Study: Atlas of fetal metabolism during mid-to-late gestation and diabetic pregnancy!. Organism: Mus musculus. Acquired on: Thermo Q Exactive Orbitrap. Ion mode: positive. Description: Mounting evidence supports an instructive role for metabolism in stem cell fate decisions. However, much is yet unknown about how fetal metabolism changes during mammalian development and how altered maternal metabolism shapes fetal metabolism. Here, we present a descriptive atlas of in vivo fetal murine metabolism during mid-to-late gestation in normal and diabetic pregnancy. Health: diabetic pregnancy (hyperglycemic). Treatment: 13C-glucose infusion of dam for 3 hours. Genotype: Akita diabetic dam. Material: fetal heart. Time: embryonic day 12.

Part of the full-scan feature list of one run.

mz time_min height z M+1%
295.149 9.46 1.0e5 1 32
586.094 9.46 9.6e4 - -
587.098 9.46 9.0e4 1 49
422.035 9.46 9.0e4 1 18
589.044 9.46 8.9e4 1 42
340.181 9.46 5.9e4 1 32
301.169 9.46 5.8e4 - -
312.175 9.46 4.5e4 - -
589.104 9.46 3.5e4 - -
595.064 9.46 3.1e4 - -
591.050 9.46 3.0e4 - -
611.026 9.46 2.5e4 - -
592.053 9.46 2.4e4 - -
205.118 9.46 2.4e4 - -
342.188 9.46 2.2e4 - -
520.252 9.46 1.7e4 - -
291.155 9.46 1.7e4 - -
298.159 9.46 1.7e4 - -
319.160 9.46 1.6e4 - -
314.181 9.46 1.5e4 - -
310.086 9.46 1.4e4 - -
180.102 9.46 8.9e3 - -
594.059 9.46 8.4e3 - -
427.094 9.52 6.7e4 - -
252.993 9.52 6.2e4 - -
366.096 9.52 5.1e4 - -
205.155 9.52 4.9e4 - -
231.011 9.52 4.5e4 - -
226.056 9.52 1.8e4 - -
274.975 9.52 1.5e4 - -
198.007 9.52 9.7e3 - -
394.188 9.52 8.5e3 - -
188.092 9.52 7.6e3 - -
538.083 9.57 4.3e4 - -
214.971 9.57 3.3e4 - -
241.970 9.57 2.4e4 - -
183.029 9.57 1.3e4 - -
181.008 9.57 1.2e4 - -
246.985 9.57 1.2e4 - -
303.047 9.57 1.0e4 - -
284.196 9.57 1.0e4 - -
189.148 9.57 9.7e3 - -
213.123 9.57 8.8e3 - -
289.114 9.57 8.7e3 - -
118.100 9.57 8.3e3 - -
333.086 9.57 8.1e3 - -
364.064 9.63 1.3e5 1 14
183.040 9.63 3.7e4 - -
386.046 9.63 2.3e4 - -
396.106 9.63 2.2e4 - -
87.092 9.63 1.1e4 - -
177.087 9.63 9.9e3 - -
177.050 9.69 2.2e4 - -
340.009 9.69 1.8e4 - -
250.128 9.69 1.3e4 - -
166.086 9.69 7.9e3 - -
172.169 9.69 7.8e3 - -
279.101 9.69 6.7e3 - -
284.083 9.75 2.0e5 - -
225.016 9.75 1.7e5 1 26
281.073 9.75 1.4e5 1 24
243.026 9.75 1.3e5 1 24
289.038 9.75 1.2e5 - -
267.057 9.75 1.1e5 - -
286.028 9.75 7.7e4 1 29
264.047 9.75 7.0e4 1 25
305.000 9.75 6.8e4 1 26
494.106 9.75 5.9e4 1 29
231.036 9.75 5.7e4 - -
319.113 9.75 5.6e4 - -
242.641 9.75 5.1e4 2 24
508.002 9.75 4.7e4 1 15
249.046 9.75 4.7e4 - -
375.114 9.75 4.6e4 - -
521.066 9.75 4.2e4 1 50
228.026 9.75 4.0e4 1 24
543.048 9.75 3.5e4 - -
527.086 9.75 3.4e4 - -
246.036 9.75 3.1e4 - -
262.139 9.75 3.1e4 - -
549.068 9.75 3.0e4 - -
472.124 9.75 3.0e4 - -
211.035 9.75 2.9e4 - -
127.039 9.75 2.7e4 - -
207.005 9.75 2.5e4 - -
500.126 9.75 2.4e4 - -
395.122 9.75 2.4e4 - -
523.072 9.75 2.4e4 - -
298.992 9.75 2.3e4 - -
524.076 9.75 2.3e4 - -
544.051 9.75 2.2e4 - -
546.058 9.75 2.1e4 - -
570.998 9.75 1.8e4 - -
98.985 9.75 1.8e4 - -
341.095 9.75 1.8e4 - -
497.116 9.75 1.8e4 - -
308.010 9.75 1.7e4 - -
545.055 9.75 1.7e4 - -
364.099 9.75 1.5e4 - -
324.032 9.75 1.3e4 - -
360.995 9.75 1.1e4 - -
571.049 9.75 1.0e4 - -
346.030 9.75 9.2e3 - -
128.071 9.75 7.1e3 - -
298.273 9.75 6.6e3 - -
290.145 9.81 7.0e4 - -
221.149 9.81 3.9e4 - -
311.020 9.81 2.8e4 - -
326.982 9.81 1.4e4 - -
386.231 9.81 1.1e4 - -
242.157 9.81 8.9e3 - -
129.066 9.81 7.2e3 - -
231.143 9.81 7.1e3 - -
211.169 9.81 6.6e3 - -
304.161 9.86 1.2e5 1 11
276.155 9.86 9.4e4 - -
210.040 9.86 4.5e4 - -
131.118 9.86 3.7e4 - -
243.074 9.86 1.3e4 - -
161.092 9.86 7.7e3 - -
162.929 9.92 1.6e4 - -
120.972 9.92 1.4e4 - -
274.056 9.92 1.2e4 - -
89.108 9.92 1.1e4 - -
529.985 9.92 1.1e4 - -
202.144 9.92 9.8e3 - -
157.028 9.92 9.4e3 - -
166.975 9.92 9.0e3 - -
220.133 9.92 7.6e3 - -
197.017 9.92 7.0e3 - -
96.958 9.92 6.7e3 - -
327.079 9.98 1.1e5 1 15
193.095 9.98 9.0e4 - -
128.954 9.98 6.0e4 - -
209.069 9.98 5.5e4 - -
256.059 9.98 3.5e4 - -
142.948 9.98 2.9e4 - -
137.984 9.98 2.7e4 - -
312.079 9.98 2.4e4 - -
122.006 9.98 1.9e4 - -
168.946 9.98 1.8e4 - -
144.927 9.98 1.8e4 - -
202.921 9.98 1.8e4 - -
203.956 9.98 1.7e4 - -
349.061 9.98 1.7e4 - -
164.930 9.98 1.6e4 - -
291.068 9.98 1.6e4 - -
275.090 9.98 1.4e4 - -
186.944 9.98 1.3e4 - -
163.033 9.98 1.2e4 - -
217.949 9.98 9.2e3 - -
645.129 9.98 9.1e3 - -
142.123 9.98 7.6e3 - -
406.222 9.98 7.5e3 - -
290.098 10.04 6.5e4 - -
146.165 10.04 4.0e4 - -
538.167 10.04 3.4e4 - -
328.994 10.04 2.9e4 - -
445.164 10.04 2.5e4 - -
192.050 10.04 1.9e4 - -
343.053 10.04 1.8e4 - -
290.034 10.04 1.6e4 - -
222.196 10.04 1.5e4 - -
277.094 10.04 1.1e4 - -
169.086 10.04 7.1e3 - -
147.113 10.09 1.1e5 - -
340.080 10.09 6.0e4 - -
74.097 10.09 4.0e4 - -
251.054 10.09 2.4e4 - -
308.108 10.09 2.1e4 - -
236.112 10.09 1.5e4 - -
196.181 10.09 1.1e4 - -
271.226 10.09 8.6e3 - -
158.165 10.09 6.2e3 - -
291.082 10.15 1.4e5 - -
313.063 10.15 7.1e4 - -
212.116 10.15 4.2e4 - -
238.037 10.15 3.4e4 - -
143.118 10.15 3.0e4 - -
524.151 10.15 2.9e4 - -
679.105 10.15 2.6e4 - -
274.176 10.15 2.2e4 - -
329.037 10.15 2.2e4 - -
408.160 10.15 1.1e4 - -
196.118 10.15 9.8e3 - -
258.242 10.15 8.6e3 - -
213.112 10.15 8.2e3 - -
136.076 10.15 8.0e3 - -
388.196 10.15 7.9e3 - -
154.086 10.15 7.8e3 - -
536.164 10.15 7.8e3 - -
309.165 10.21 1.6e5 1 17
657.123 10.21 1.2e5 1 28
382.200 10.21 9.9e4 1 14
651.107 10.21 8.8e4 1 34
213.094 10.21 7.5e4 - -
824.245 10.21 5.5e4 1 33
212.072 10.21 5.1e4 - -
212.137 10.21 4.4e4 - -
70.571 10.21 4.4e4 - -
212.050 10.21 3.4e4 - -
669.078 10.21 3.2e4 1 61
643.122 10.21 2.5e4 - -
673.089 10.21 2.2e4 - -
176.092 10.21 2.2e4 - -
846.228 10.21 2.1e4 - -
315.185 10.21 2.0e4 - -
217.006 10.21 1.7e4 - -
174.160 10.21 1.7e4 - -
632.131 10.21 1.7e4 - -
394.145 10.21 1.4e4 - -
310.086 10.21 1.2e4 - -
439.210 10.21 1.2e4 - -
218.138 10.21 1.1e4 - -
151.086 10.21 1.0e4 - -
330.202 10.21 1.0e4 - -
185.117 10.21 9.4e3 - -
216.123 10.21 8.2e3 - -
184.133 10.21 8.2e3 - -
124.041 10.21 7.0e3 - -
227.138 10.21 6.3e3 - -
273.147 10.26 1.4e5 1 10
590.088 10.26 8.1e4 1 25
212.177 10.26 7.8e4 - -
134.966 10.26 7.7e4 - -
277.102 10.26 5.9e4 - -
212.081 10.26 5.5e4 - -
342.201 10.26 2.9e4 - -
444.030 10.26 2.5e4 - -
252.029 10.26 2.3e4 - -
300.191 10.26 2.1e4 - -
346.054 10.26 2.0e4 - -
191.066 10.26 1.5e4 - -
236.051 10.26 1.5e4 - -
244.117 10.26 1.4e4 - -
519.178 10.26 1.4e4 - -
232.984 10.26 1.2e4 - -
270.181 10.26 1.0e4 - -
514.482 10.26 9.3e3 - -
354.284 10.26 9.1e3 - -
353.206 10.26 9.0e3 - -
318.155 10.26 8.1e3 - -
216.159 10.26 7.7e3 - -
212.014 10.32 5.9e4 - -
301.152 10.32 4.4e4 - -
195.025 10.32 4.0e4 - -
755.089 10.32 3.2e4 - -
211.003 10.32 2.8e4 - -
156.948 10.32 2.5e4 - -
556.137 10.32 2.4e4 - -
204.147 10.32 2.2e4 - -
612.071 10.32 1.7e4 - -
173.128 10.32 1.4e4 - -
104.043 10.32 1.0e4 - -
200.184 10.32 8.8e3 - -
711.125 10.37 1.8e5 1 31
104.079 10.37 1.3e5 1 5
212.127 10.37 1.1e5 - -
733.107 10.37 9.1e4 1 24
612.126 10.37 6.6e4 - -
263.087 10.37 5.8e4 - -
104.098 10.37 5.1e4 - -
212.065 10.37 3.2e4 - -
148.097 10.37 2.3e4 - -
268.992 10.37 1.7e4 - -
749.073 10.37 1.1e4 - -
104.078 10.42 1.2e5 1 6
104.110 10.42 1.0e5 - -
104.097 10.42 7.3e4 1 11
104.112 10.42 4.8e4 - -
104.100 10.42 4.5e4 - -
262.050 10.42 4.3e4 - -
831.075 10.42 3.0e4 - -
104.113 10.42 2.6e4 - -
206.152 10.42 1.3e4 - -
212.341 10.42 7.9e3 - -
137.983 10.48 1.1e5 - -
248.076 10.48 4.2e4 - -
248.021 10.48 3.7e4 - -
249.071 10.48 1.8e4 - -
235.950 10.48 1.8e4 - -
218.974 10.48 1.6e4 - -
397.102 10.48 1.5e4 - -
276.964 10.48 9.4e3 - -
179.010 10.48 8.4e3 - -
252.977 10.53 7.3e4 - -
257.932 10.53 6.9e4 - -
104.115 10.53 5.2e4 - -
133.028 10.53 4.7e4 - -
104.122 10.53 4.1e4 - -
183.965 10.53 3.7e4 - -
240.905 10.53 2.5e4 - -
104.117 10.53 2.1e4 - -
382.836 10.53 1.5e4 - -
278.861 10.53 1.3e4 - -
292.941 10.53 1.3e4 - -
451.992 10.53 1.3e4 - -
297.897 10.53 7.8e3 - -
144.934 10.53 7.1e3 - -
142.938 10.59 1.8e5 - -
104.095 10.59 1.4e5 1 6
262.887 10.59 7.3e4 - -
104.136 10.59 7.1e4 - -
354.025 10.59 4.6e4 - -
260.001 10.59 3.0e4 - -
158.912 10.59 2.2e4 - -
473.975 10.59 2.2e4 - -
274.031 10.59 2.0e4 - -
338.923 10.59 1.2e4 - -
116.107 10.59 7.3e3 - -
115.095 10.59 7.0e3 - -
204.086 10.59 6.1e3 - -
108.081 10.59 5.3e3 - -
104.120 10.64 7.2e4 - -
104.122 10.64 3.8e4 - -
117.102 10.64 3.3e4 - -
160.108 10.64 3.2e4 - -
244.023 10.64 3.0e4 - -
224.978 10.64 2.8e4 - -
240.956 10.64 2.1e4 - -
202.997 10.64 1.4e4 - -
284.869 10.64 1.3e4 - -
775.210 10.64 9.6e3 - -
376.007 10.64 7.6e3 - -
616.175 10.64 6.2e3 - -
164.920 10.70 6.8e4 - -
212.177 10.70 4.7e4 - -
265.111 10.70 1.7e4 - -
204.913 10.70 1.7e4 - -
223.944 10.70 1.6e4 - -
239.922 10.70 1.6e4 - -
180.894 10.70 9.5e3 - -
104.074 10.70 5.7e3 - -
606.083 10.76 3.5e4 1 40
609.093 10.76 1.1e4 - -
205.129 10.76 1.0e4 - -
460.101 10.76 9.8e3 - -
157.035 10.76 8.8e3 - -
189.123 10.76 7.0e3 - -
144.113 10.76 5.5e3 - -
256.201 10.76 5.4e3 - -
137.132 10.76 4.7e3 - -
399.144 10.82 3.1e4 - -
368.040 10.82 2.5e4 - -
612.103 10.82 1.3e4 - -
628.065 10.82 1.1e4 - -
274.176 10.82 8.7e3 - -
277.094 10.82 7.2e3 - -
250.050 10.88 1.9e5 1 6
209.069 10.88 4.5e4 - -
445.164 10.88 2.2e4 - -
390.022 10.88 1.3e4 - -
332.053 10.88 1.2e4 - -
202.068 10.88 1.1e4 - -
385.067 10.88 8.7e3 - -
215.016 10.88 7.5e3 - -
126.053 10.88 7.3e3 - -
140.021 10.88 6.0e3 - -
234.065 10.88 5.9e3 - -
193.095 10.93 7.5e4 1 9
298.187 10.93 5.3e4 1 13
144.927 10.99 3.2e4 - -
152.092 10.99 2.1e4 - -
268.893 10.99 1.3e4 - -
223.954 10.99 1.2e4 - -
254.987 10.99 9.1e3 - -
222.920 10.99 9.0e3 - -
188.027 10.99 7.1e3 - -
234.037 10.99 6.7e3 - -
178.058 10.99 5.4e3 - -
188.941 10.99 5.2e3 - -
128.954 11.05 9.4e4 - -
212.011 11.05 4.3e4 - -
168.946 11.05 4.1e4 - -
202.921 11.05 3.9e4 - -
186.944 11.05 3.4e4 - -
122.006 11.05 3.1e4 - -
290.034 11.05 2.3e4 - -
212.123 11.05 1.4e4 - -
356.005 11.05 1.3e4 - -
185.990 11.05 9.3e3 - -
206.055 11.05 8.8e3 - -
175.144 11.05 7.7e3 - -
314.049 11.05 5.2e3 - -
191.139 11.11 2.1e5 1 8
256.058 11.11 5.4e4 - -
134.117 11.11 4.4e4 - -
164.930 11.11 3.2e4 - -
306.092 11.11 3.2e4 - -
212.033 11.11 2.5e4 - -
296.051 11.11 1.9e4 - -
354.035 11.11 1.7e4 - -
328.074 11.11 1.5e4 - -
215.076 11.11 1.5e4 - -
213.120 11.11 1.3e4 - -
402.226 11.11 1.2e4 - -
340.028 11.11 8.7e3 - -
187.108 11.11 7.4e3 - -
149.060 11.11 7.3e3 - -
171.088 11.11 6.8e3 - -
